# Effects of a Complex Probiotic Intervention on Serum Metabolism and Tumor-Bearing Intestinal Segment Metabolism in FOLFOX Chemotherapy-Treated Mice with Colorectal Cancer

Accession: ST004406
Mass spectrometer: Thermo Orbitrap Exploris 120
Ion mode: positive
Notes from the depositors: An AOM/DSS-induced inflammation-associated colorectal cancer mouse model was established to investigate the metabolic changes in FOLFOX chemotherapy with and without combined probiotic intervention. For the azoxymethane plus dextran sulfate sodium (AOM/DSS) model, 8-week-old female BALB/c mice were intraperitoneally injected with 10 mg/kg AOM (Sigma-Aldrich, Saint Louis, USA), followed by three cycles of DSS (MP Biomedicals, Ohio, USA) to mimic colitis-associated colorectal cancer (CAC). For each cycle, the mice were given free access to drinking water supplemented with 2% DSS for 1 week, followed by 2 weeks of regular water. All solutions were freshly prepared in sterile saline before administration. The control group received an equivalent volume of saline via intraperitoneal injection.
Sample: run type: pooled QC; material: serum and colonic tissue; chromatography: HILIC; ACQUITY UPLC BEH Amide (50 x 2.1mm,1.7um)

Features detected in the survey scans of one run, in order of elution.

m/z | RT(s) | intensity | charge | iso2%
548.162 | 167 | 8.5e4 | - | -
289.072 | 167 | 8.4e4 | - | -
261.077 | 167 | 7.8e4 | - | -
252.157 | 167 | 7.5e4 | - | -
206.093 | 167 | 6.9e4 | - | -
216.134 | 167 | 6.9e4 | - | -
100.112 | 167 | 6.8e4 | - | -
158.067 | 168 | 2.8e6 | - | -
239.100 | 168 | 1.2e6 | - | -
430.316 | 168 | 1.2e6 | - | -
140.068 | 168 | 9.5e5 | - | -
566.143 | 168 | 9.1e5 | 1 | -
267.095 | 168 | 7.4e5 | - | -
224.113 | 168 | 6.6e5 | - | -
492.089 | 168 | 4.0e5 | - | -
116.047 | 168 | 4.0e5 | - | -
85.028 | 168 | 3.6e5 | - | -
244.079 | 168 | 3.6e5 | - | -
402.057 | 168 | 3.6e5 | - | -
255.074 | 168 | 3.4e5 | - | -
283.069 | 168 | 3.2e5 | - | -
363.090 | 168 | 3.0e5 | - | -
115.061 | 168 | 2.1e5 | - | -
265.592 | 168 | 2.0e5 | - | -
300.024 | 168 | 1.7e5 | - | -
98.035 | 168 | 1.7e5 | - | -
114.055 | 168 | 1.2e5 | - | -
264.145 | 168 | 1.2e5 | - | -
339.060 | 168 | 1.2e5 | - | -
245.113 | 168 | 1.0e5 | - | -
184.046 | 168 | 1.0e5 | - | -
315.087 | 168 | 9.1e4 | - | -
284.029 | 168 | 8.8e4 | - | -
303.088 | 168 | 6.7e4 | - | -
487.034 | 168 | 5.9e4 | - | -
113.046 | 168 | 5.8e4 | - | -
176.011 | 169 | 3.3e6 | 1 | 8
582.120 | 169 | 2.2e6 | 1 | -
200.044 | 169 | 2.0e6 | 2 | -
462.077 | 169 | 1.5e6 | 1 | -
383.116 | 169 | 1.3e6 | 1 | -
282.013 | 169 | 1.2e6 | - | -
435.058 | 169 | 1.0e6 | - | -
263.061 | 169 | 8.1e5 | - | -
323.040 | 169 | 8.1e5 | - | -
220.557 | 169 | 6.6e5 | - | -
278.574 | 169 | 5.3e5 | - | -
266.036 | 169 | 3.9e5 | - | -
282.087 | 169 | 3.6e5 | - | -
437.055 | 169 | 3.5e5 | - | -
419.080 | 169 | 3.3e5 | - | -
244.058 | 169 | 2.9e5 | - | -
459.102 | 169 | 2.7e5 | - | -
348.078 | 169 | 2.5e5 | - | -
364.055 | 169 | 2.3e5 | - | -
399.080 | 169 | 2.1e5 | - | -
307.026 | 169 | 2.0e5 | - | -
158.996 | 169 | 1.7e5 | - | -
301.061 | 169 | 1.7e5 | - | -
294.068 | 169 | 1.6e5 | - | -
587.130 | 169 | 1.6e5 | - | -
400.569 | 169 | 1.5e5 | - | -
296.021 | 169 | 1.5e5 | - | -
386.146 | 169 | 1.4e5 | - | -
282.584 | 169 | 1.2e5 | - | -
393.106 | 169 | 1.1e5 | - | -
143.019 | 169 | 9.9e4 | - | -
347.150 | 169 | 9.9e4 | - | -
175.560 | 169 | 9.6e4 | - | -
265.116 | 169 | 8.9e4 | - | -
279.039 | 169 | 1.4e6 | 1 | -
245.150 | 169 | 5.3e5 | - | -
286.090 | 169 | 3.3e5 | - | -
184.003 | 169 | 2.4e5 | - | -
151.039 | 169 | 2.3e5 | - | -
379.064 | 169 | 1.3e5 | - | -
197.140 | 169 | 8.7e4 | - | -
142.976 | 169 | 8.6e4 | - | -
346.072 | 169 | 7.1e4 | - | -
230.064 | 169 | 7.0e4 | - | -
187.079 | 169 | 6.8e4 | - | -
307.044 | 169 | 6.1e4 | - | -
278.077 | 170 | 9.2e5 | - | -
552.330 | 170 | 8.5e5 | - | -
212.114 | 170 | 3.2e5 | - | -
294.050 | 170 | 3.2e5 | - | -
117.102 | 170 | 2.7e5 | - | -
386.124 | 170 | 2.0e5 | - | -
286.108 | 170 | 1.4e5 | - | -
386.288 | 170 | 9.8e4 | - | -
292.127 | 170 | 8.8e4 | - | -
291.033 | 170 | 8.1e4 | - | -
257.099 | 170 | 7.5e4 | - | -
413.084 | 170 | 7.3e4 | - | -
104.053 | 171 | 2.3e6 | - | -
277.089 | 171 | 2.0e6 | - | -
259.115 | 171 | 1.4e6 | - | -
390.106 | 171 | 1.0e6 | - | -
263.074 | 171 | 7.1e5 | - | -
293.063 | 171 | 6.1e5 | - | -
530.829 | 171 | 5.4e5 | 2 | -
275.089 | 171 | 4.4e5 | - | -
102.055 | 171 | 3.3e5 | - | -
319.103 | 171 | 2.7e5 | - | -
103.087 | 171 | 2.5e5 | - | -
148.043 | 171 | 2.0e5 | - | -
116.082 | 171 | 1.5e5 | - | -
218.064 | 171 | 1.5e5 | - | -
330.098 | 171 | 1.3e5 | - | -
309.043 | 171 | 1.1e5 | - | -
87.026 | 171 | 9.8e4 | - | -
99.055 | 171 | 9.2e4 | - | -
431.165 | 171 | 6.5e4 | - | -
102.037 | 171 | 3.8e5 | - | -
346.223 | 171 | 3.6e5 | - | -
165.066 | 171 | 2.8e5 | - | -
348.134 | 171 | 2.1e5 | - | -
264.062 | 171 | 2.1e5 | - | -
151.058 | 171 | 2.0e5 | - | -
161.129 | 171 | 1.6e5 | - | -
148.097 | 172 | 1.4e6 | - | -
239.100 | 172 | 1.2e6 | - | -
221.092 | 172 | 1.2e6 | 1 | -
246.134 | 172 | 1.1e6 | - | -
120.048 | 172 | 9.9e5 | - | -
156.077 | 172 | 7.0e5 | - | -
116.071 | 172 | 6.3e5 | - | -
256.094 | 172 | 5.4e5 | - | -
133.097 | 172 | 5.3e5 | - | -
255.074 | 172 | 5.0e5 | - | -
84.081 | 172 | 4.5e5 | - | -
218.092 | 172 | 3.8e5 | - | -
144.982 | 172 | 3.4e5 | - | -
184.073 | 172 | 3.0e5 | - | -
236.103 | 172 | 3.0e5 | - | -
217.118 | 172 | 2.9e5 | - | -
525.102 | 172 | 2.5e5 | - | -
115.087 | 172 | 2.3e5 | - | -
297.121 | 172 | 2.0e5 | - | -
265.059 | 172 | 1.8e5 | - | -
234.087 | 172 | 1.8e5 | - | -
146.980 | 172 | 1.6e5 | - | -
129.102 | 172 | 1.5e5 | - | -
163.050 | 172 | 1.5e5 | - | -
136.062 | 172 | 1.5e5 | - | -
183.113 | 172 | 1.2e5 | - | -
138.042 | 172 | 1.1e5 | - | -
968.583 | 172 | 9.9e4 | - | -
170.092 | 172 | 8.6e4 | - | -
376.051 | 173 | 3.3e6 | - | -
1018.152 | 173 | 1.2e6 | 1 | -
89.035 | 173 | 1.2e6 | - | -
539.019 | 173 | 9.2e5 | - | -
585.555 | 173 | 6.9e5 | 2 | -
710.569 | 173 | 5.8e5 | 1 | -
656.047 | 173 | 5.5e5 | 1 | -
593.540 | 173 | 5.5e5 | - | -
718.556 | 173 | 5.2e5 | 1 | -
114.066 | 173 | 5.1e5 | - | -
204.995 | 173 | 5.0e5 | - | -
101.071 | 173 | 4.2e5 | - | -
770.069 | 173 | 3.9e5 | 1 | 36
518.092 | 173 | 3.4e5 | - | -
896.082 | 173 | 3.2e5 | 1 | 98
400.029 | 173 | 3.1e5 | - | -
496.340 | 173 | 3.1e5 | - | -
843.569 | 173 | 2.9e5 | 1 | -
762.083 | 173 | 2.6e5 | - | -
824.591 | 173 | 2.6e5 | 2 | -
648.563 | 173 | 2.2e5 | - | -
237.087 | 173 | 2.2e5 | - | -
656.547 | 173 | 2.0e5 | - | -
791.045 | 173 | 1.8e5 | - | -
242.079 | 173 | 1.7e5 | - | -
594.041 | 173 | 1.7e5 | - | -
960.597 | 173 | 1.7e5 | 1 | -
219.076 | 173 | 1.7e5 | - | -
246.022 | 173 | 1.7e5 | - | -
1039.079 | 173 | 1.5e5 | - | -
703.575 | 173 | 1.5e5 | - | -
906.076 | 173 | 1.4e5 | - | -
907.075 | 173 | 1.4e5 | - | -
949.604 | 173 | 1.4e5 | 1 | -
189.018 | 173 | 1.4e5 | - | -
223.006 | 173 | 1.3e5 | - | -
520.340 | 173 | 1.3e5 | - | -
112.051 | 173 | 1.1e5 | - | -
92.017 | 173 | 7.9e4 | - | -
773.077 | 173 | 3.3e6 | 1 | 31
523.049 | 173 | 2.7e6 | 1 | 17
876.110 | 173 | 2.6e6 | 1 | 37
398.033 | 173 | 2.3e6 | - | -
108.011 | 173 | 2.0e6 | - | -
163.978 | 173 | 1.8e6 | - | -
127.021 | 173 | 1.1e6 | - | -
648.062 | 173 | 9.4e5 | 1 | 21
1143.167 | 173 | 8.6e5 | - | -
768.121 | 173 | 7.5e5 | - | -
697.101 | 173 | 6.7e5 | 1 | -
688.588 | 173 | 6.5e5 | - | -
1023.105 | 173 | 5.7e5 | 1 | 29
707.562 | 173 | 5.2e5 | 1 | -
127.019 | 173 | 5.1e5 | - | -
781.063 | 173 | 4.3e5 | 2 | -
378.046 | 173 | 4.0e5 | - | -
699.576 | 173 | 4.0e5 | 2 | -
586.553 | 173 | 3.7e5 | - | -
594.539 | 173 | 3.7e5 | - | -
832.577 | 173 | 3.5e5 | 2 | -
759.609 | 173 | 3.3e5 | - | -
895.084 | 173 | 3.0e5 | - | -
273.018 | 173 | 2.9e5 | - | -
168.077 | 173 | 2.9e5 | - | -
835.582 | 173 | 2.7e5 | 1 | -
143.048 | 173 | 2.5e5 | - | -
957.591 | 173 | 2.5e5 | 1 | -
1021.093 | 173 | 2.5e5 | 1 | -
541.017 | 173 | 2.3e5 | - | -
763.081 | 173 | 2.2e5 | - | -
887.098 | 173 | 2.2e5 | 2 | -
719.055 | 173 | 2.1e5 | - | -
255.134 | 173 | 1.9e5 | - | -
711.069 | 173 | 1.9e5 | 2 | -
777.067 | 173 | 1.5e5 | - | -
235.071 | 173 | 1.3e5 | - | -
726.539 | 173 | 1.2e5 | - | -
895.585 | 173 | 1.1e5 | - | -
969.583 | 173 | 1.1e5 | - | -
1032.090 | 173 | 1.1e5 | - | -
157.097 | 174 | 2.8e6 | - | -
143.118 | 174 | 1.0e6 | - | -
168.044 | 174 | 7.4e5 | - | -
274.165 | 174 | 3.4e5 | - | -
227.103 | 174 | 3.2e5 | - | -
637.069 | 174 | 2.9e5 | 2 | -
190.082 | 174 | 2.6e5 | - | -
145.097 | 174 | 2.3e5 | - | -
645.556 | 174 | 1.8e5 | - | -
168.065 | 174 | 1.8e5 | - | -
309.166 | 174 | 1.6e5 | - | -
762.584 | 174 | 1.2e5 | - | -
147.113 | 175 | 3.0e6 | 1 | -
171.076 | 175 | 1.9e6 | 1 | -
582.547 | 175 | 9.7e5 | 1 | -
180.087 | 175 | 7.5e5 | - | -
645.055 | 175 | 6.4e5 | 1 | -
520.040 | 175 | 5.8e5 | 1 | -
122.081 | 175 | 5.6e5 | - | -
160.097 | 175 | 5.1e5 | - | -
139.058 | 175 | 5.0e5 | - | -
244.108 | 175 | 4.4e5 | - | -
574.559 | 175 | 4.3e5 | 2 | -
162.076 | 175 | 3.8e5 | - | -
266.054 | 175 | 3.2e5 | - | -
914.060 | 175 | 3.1e5 | - | -
583.048 | 175 | 2.9e5 | 1 | -
249.098 | 175 | 2.8e5 | - | -
99.092 | 175 | 2.8e5 | - | -
152.071 | 175 | 2.7e5 | - | -
575.557 | 175 | 2.6e5 | - | -
352.129 | 175 | 2.2e5 | - | -
708.062 | 175 | 2.0e5 | 1 | -
84.044 | 175 | 1.6e5 | - | -
520.540 | 175 | 1.5e5 | - | -
130.050 | 175 | 1.5e5 | - | -
74.060 | 175 | 1.4e5 | - | -
88.039 | 175 | 1.4e5 | - | -
183.076 | 175 | 1.4e5 | - | -
770.570 | 175 | 1.3e5 | - | -
99.055 | 175 | 8.2e4 | - | -
106.086 | 175 | 3.5e6 | 1 | -
395.526 | 175 | 2.7e6 | - | -
270.010 | 175 | 1.8e6 | - | -
469.047 | 175 | 1.7e6 | - | -
398.021 | 175 | 1.3e6 | - | -
383.116 | 175 | 1.0e6 | 1 | -
457.532 | 175 | 8.6e5 | 1 | -
397.021 | 175 | 8.3e5 | - | -
328.055 | 175 | 8.1e5 | - | -
524.096 | 175 | 8.0e5 | - | -
332.517 | 175 | 7.5e5 | - | -
396.524 | 175 | 6.8e5 | - | -
198.097 | 175 | 5.6e5 | - | -
453.070 | 175 | 5.4e5 | - | -
250.080 | 175 | 5.1e5 | - | -
664.031 | 175 | 4.9e5 | 1 | -
160.037 | 175 | 4.8e5 | - | -
789.047 | 175 | 4.5e5 | 1 | -
276.101 | 175 | 4.1e5 | - | -
288.983 | 175 | 4.0e5 | - | -
298.138 | 175 | 3.8e5 | - | -
88.076 | 175 | 3.7e5 | - | -
271.008 | 175 | 2.6e5 | - | -
601.522 | 175 | 2.4e5 | - | -
330.010 | 175 | 2.2e5 | - | -
386.146 | 175 | 1.5e5 | - | -
306.994 | 175 | 1.2e5 | - | -
425.251 | 175 | 9.1e4 | - | -
178.071 | 175 | 8.8e4 | - | -
131.090 | 175 | 7.3e4 | - | -
344.032 | 176 | 1.7e6 | 1 | -
390.106 | 176 | 1.1e6 | - | -
282.013 | 176 | 4.5e5 | - | -
307.026 | 176 | 1.9e5 | - | -
459.102 | 176 | 1.5e5 | - | -
140.068 | 176 | 1.3e5 | - | -
202.108 | 176 | 1.3e5 | - | -
420.016 | 176 | 1.2e5 | - | -
158.996 | 176 | 1.2e5 | - | -
228.084 | 176 | 1.1e5 | - | -
314.033 | 176 | 9.5e4 | - | -
202.069 | 176 | 9.5e4 | - | -
309.043 | 176 | 8.5e4 | - | -
280.042 | 176 | 8.3e4 | - | -
145.109 | 176 | 8.0e4 | - | -
144.113 | 176 | 7.1e4 | - | -
148.097 | 177 | 2.5e6 | - | -
243.095 | 177 | 1.3e6 | - | -
406.079 | 177 | 1.1e6 | - | -
263.074 | 177 | 7.7e5 | - | -
153.088 | 177 | 3.9e5 | - | -
74.024 | 177 | 3.7e5 | - | -
302.085 | 177 | 3.6e5 | - | -
430.162 | 177 | 2.8e5 | - | -
363.090 | 177 | 2.3e5 | - | -
169.986 | 177 | 2.0e5 | - | -
259.069 | 177 | 1.9e5 | - | -
279.048 | 177 | 1.6e5 | - | -
595.126 | 177 | 1.2e5 | - | -
266.173 | 177 | 7.9e4 | - | -
197.054 | 177 | 7.0e4 | - | -
457.162 | 177 | 6.9e4 | - | -
146.165 | 177 | 5.8e4 | - | -
127.098 | 178 | 1.1e6 | 1 | -
269.111 | 178 | 2.3e5 | - | -
112.087 | 178 | 2.1e5 | - | -
189.160 | 178 | 1.4e5 | - | -
241.093 | 178 | 1.4e5 | - | -
330.098 | 178 | 1.2e5 | - | -
198.124 | 178 | 8.6e4 | - | -
360.127 | 178 | 7.7e4 | - | -
203.150 | 178 | 7.7e4 | - | -
103.087 | 178 | 5.8e4 | - | -
169.058 | 178 | 8.9e5 | - | -
130.098 | 178 | 8.1e5 | 1 | -
262.165 | 178 | 6.3e5 | 1 | -
129.066 | 178 | 3.9e5 | - | -
145.134 | 178 | 3.4e5 | - | -
318.059 | 178 | 3.1e5 | 1 | -
200.023 | 178 | 2.8e5 | - | -
146.081 | 178 | 2.7e5 | - | -
184.090 | 178 | 2.6e5 | - | -
147.076 | 178 | 2.4e5 | - | -
119.084 | 178 | 2.3e5 | - | -
241.080 | 178 | 2.1e5 | - | -
379.064 | 178 | 1.4e5 | - | -
185.960 | 178 | 1.4e5 | - | -
142.086 | 178 | 1.3e5 | - | -
302.064 | 178 | 1.1e5 | - | -
309.138 | 178 | 1.1e5 | - | -
232.118 | 178 | 1.1e5 | - | -
183.085 | 178 | 1.0e5 | - | -
141.005 | 178 | 1.0e5 | - | -
184.046 | 178 | 8.1e4 | - | -
80.050 | 178 | 7.8e4 | - | -
166.051 | 178 | 7.6e4 | - | -
260.149 | 178 | 7.1e4 | - | -
526.432 | 178 | 6.9e4 | - | -
157.975 | 178 | 6.8e4 | - | -
171.113 | 178 | 6.6e4 | - | -
614.484 | 178 | 6.3e4 | - | -
184.003 | 178 | 6.3e4 | - | -
188.128 | 179 | 3.2e6 | 1 | -
162.113 | 179 | 8.3e5 | - | -
375.099 | 179 | 6.6e5 | - | -
446.136 | 179 | 3.8e5 | - | -
216.054 | 179 | 3.1e5 | - | -
196.023 | 179 | 2.8e5 | - | -
402.098 | 179 | 2.8e5 | - | -
356.147 | 179 | 1.9e5 | - | -
304.061 | 179 | 1.8e5 | - | -
497.320 | 179 | 1.7e5 | - | -
234.027 | 179 | 1.5e5 | - | -
126.990 | 179 | 1.4e5 | - | -
144.138 | 179 | 1.3e5 | - | -
119.016 | 179 | 1.1e5 | - | -
180.978 | 179 | 1.1e5 | - | -
116.986 | 179 | 9.9e4 | - | -
346.072 | 179 | 9.4e4 | - | -
172.097 | 179 | 9.2e4 | - | -
279.093 | 179 | 9.1e4 | - | -
228.098 | 179 | 9.0e4 | - | -
225.207 | 179 | 8.6e4 | - | -
228.196 | 179 | 7.5e4 | - | -
216.134 | 179 | 7.4e4 | - | -
182.032 | 179 | 7.1e4 | - | -
760.584 | 179 | 6.7e4 | - | -
176.983 | 179 | 5.7e4 | - | -
212.103 | 180 | 3.4e6 | - | -
293.063 | 180 | 9.6e5 | - | -
